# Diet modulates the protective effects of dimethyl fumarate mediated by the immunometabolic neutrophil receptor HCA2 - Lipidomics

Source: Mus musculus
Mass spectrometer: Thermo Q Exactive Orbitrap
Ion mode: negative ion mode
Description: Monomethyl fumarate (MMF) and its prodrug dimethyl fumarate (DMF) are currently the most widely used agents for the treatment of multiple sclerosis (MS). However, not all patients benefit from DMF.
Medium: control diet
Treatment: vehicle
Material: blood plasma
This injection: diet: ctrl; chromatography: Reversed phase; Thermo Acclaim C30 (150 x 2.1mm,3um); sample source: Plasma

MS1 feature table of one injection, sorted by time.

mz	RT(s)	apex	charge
934.620	865	1.2e5	1
738.892	865	1.1e5	-
1256.507	865	1.0e5	1
646.860	865	9.6e4	-
828.578	865	9.1e4	-
311.203	865	9.0e4	-
316.948	865	8.8e4	-
578.872	865	8.7e4	-
311.170	865	8.4e4	-
806.880	865	8.0e4	-
514.802	865	7.8e4	-
852.576	865	7.2e4	-
851.566	865	7.0e4	-
714.847	865	6.8e4	-
1324.494	865	6.7e4	-
860.852	865	6.2e4	-
1392.483	865	5.9e4	-
366.870	865	5.9e4	-
582.883	865	5.6e4	-
732.595	865	5.4e4	-
466.940	865	5.4e4	-
394.892	865	5.2e4	-
469.783	865	5.0e4	-
438.100	865	4.9e4	-
928.840	865	4.4e4	-
1138.583	865	4.3e4	-
294.180	865	4.0e4	-
428.071	865	3.9e4	-
650.871	865	3.8e4	-
630.889	865	3.7e4	-
770.536	865	3.6e4	-
814.645	868	4.1e5	1
792.616	868	4.1e5	1
768.639	868	2.7e5	1
754.578	868	2.1e5	1
680.623	868	1.5e5	-
378.155	868	9.8e4	1
339.201	868	8.8e4	-
896.640	868	6.9e4	1
384.936	868	6.8e4	-
1455.552	868	6.1e4	-
782.835	868	5.4e4	-
960.446	868	5.0e4	-
874.867	868	4.9e4	-
822.567	868	4.6e4	-
497.141	868	4.4e4	-
698.876	868	4.1e4	-
660.875	868	3.9e4	-
810.567	868	3.6e4	-
911.652	871	7.1e5	1
766.543	871	6.5e5	1
800.665	871	5.9e5	1
984.711	871	5.6e5	1
783.641	871	4.3e5	1
1047.627	871	3.2e5	1
836.643	871	2.3e5	1
1115.614	871	2.2e5	1
1183.602	871	2.1e5	1
774.417	871	1.9e5	1
1052.698	871	1.8e5	1
784.446	871	1.6e5	-
914.659	871	1.5e5	-
1251.588	871	1.4e5	1
1319.575	871	1.1e5	1
1188.674	871	1.1e5	-
1120.685	871	8.7e4	-
1387.563	871	8.7e4	-
352.854	871	8.6e4	-
764.388	871	8.2e4	-
1173.574	871	4.8e4	-
860.602	871	4.7e4	-
835.633	871	4.2e4	-
728.563	874	7.0e5	1
979.639	874	4.4e5	1
796.551	874	1.8e5	1
1508.924	874	1.3e5	1
1470.908	874	1.1e5	1
656.513	874	1.1e5	-
864.538	874	9.0e4	-
932.528	874	7.6e4	-
1000.518	874	7.3e4	-
1006.695	874	6.6e4	-
1068.505	874	5.7e4	-
898.656	874	5.7e4	-
862.600	874	5.2e4	-
1037.601	874	4.7e4	-
901.626	874	4.1e4	-
969.613	874	4.0e4	-
814.600	877	7.5e5	1
940.570	877	6.8e5	1
1008.558	877	6.1e5	1
818.630	877	5.6e5	1
1076.545	877	4.1e5	1
1144.533	877	3.1e5	-
1212.520	877	2.2e5	-
1016.729	877	2.1e5	1
882.588	877	1.7e5	-
1280.507	877	1.6e5	-
970.723	877	9.9e4	-
886.619	877	7.7e4	1
665.538	877	7.2e4	-
758.609	877	6.5e4	-
510.883	877	6.5e4	-
1030.638	877	6.4e4	-
1090.565	877	5.7e4	-
1241.561	877	4.1e4	-
894.662	879	5.1e5	1
800.433	879	1.8e5	-
962.649	879	9.2e4	1
954.607	879	6.4e4	-
1265.599	882	6.9e5	1
914.553	882	5.3e5	-
1333.588	882	4.9e5	1
1003.605	885	5.2e5	1
1002.603	885	3.9e5	-
1131.631	885	3.7e5	-
824.663	885	3.3e5	1
1051.610	885	3.0e5	-
1071.591	885	2.6e5	-
1119.595	885	2.2e5	-
936.633	885	2.1e5	1
1211.631	885	2.0e5	-
842.630	885	2.0e5	-
984.627	885	2.0e5	1
704.561	885	2.0e5	-
872.639	885	2.0e5	-
1055.622	885	1.9e5	-
802.563	885	1.9e5	-
1139.580	885	1.3e5	-
1591.250	888	6.1e5	1
915.635	888	5.8e5	1
666.513	888	5.6e5	1
1007.665	888	4.0e5	1
901.704	888	3.5e5	1
987.633	888	3.1e5	1
1662.333	888	2.7e5	-
942.654	888	2.7e5	1
2754.957	888	2.6e5	1
1010.638	888	2.6e5	-
798.598	888	2.5e5	-
2248.161	888	2.1e5	-
1823.317	888	2.1e5	1
1756.332	888	2.1e5	-
1681.322	888	2.1e5	-
1864.284	888	1.9e5	1
1888.322	888	1.8e5	1
2822.933	888	1.7e5	1
865.642	888	1.7e5	-
1683.329	888	1.6e5	-
1105.854	888	1.6e5	-
2295.570	890	7.4e5	1
857.746	890	6.8e5	-
1645.118	890	6.7e5	1
742.540	890	6.0e5	1
2051.948	890	5.6e5	-
361.163	890	4.6e5	1
1238.777	890	4.5e5	2
920.677	890	4.4e5	1
2686.969	890	4.2e5	1
1612.627	890	4.0e5	-
857.565	890	3.9e5	-
1680.116	890	3.6e5	-
1204.281	890	3.5e5	2
293.176	890	3.3e5	-
1272.270	890	2.6e5	2
1143.641	890	2.3e5	-
1660.331	890	2.1e5	-
1820.337	890	2.1e5	1
1728.317	890	2.0e5	1
1752.347	890	2.0e5	-
2299.582	890	1.4e5	-
1750.313	890	1.2e5	-
664.590	893	4.5e5	-
2010.283	893	4.2e5	-
1713.104	893	4.0e5	1
983.621	893	3.7e5	-
794.650	893	3.7e5	-
2012.291	893	3.7e5	1
1075.656	893	3.5e5	-
1618.879	893	3.0e5	1
2078.275	893	2.7e5	-
650.611	893	2.6e5	-
798.565	893	2.0e5	-
696.615	893	1.9e5	-
1796.301	893	1.5e5	1
1156.670	893	1.3e5	1
1892.293	893	1.0e5	-
1199.619	897	1.9e5	-
803.566	897	1.0e5	-
928.628	900	2.3e5	1
438.099	900	1.9e5	-
826.561	900	1.6e5	-
840.614	900	1.3e5	-
1005.613	900	1.2e5	-
1716.292	900	1.0e5	-
659.396	900	7.2e4	-
856.608	900	4.8e4	-
638.574	903	5.5e5	1
1644.340	903	4.6e5	1
1712.327	903	3.7e5	1
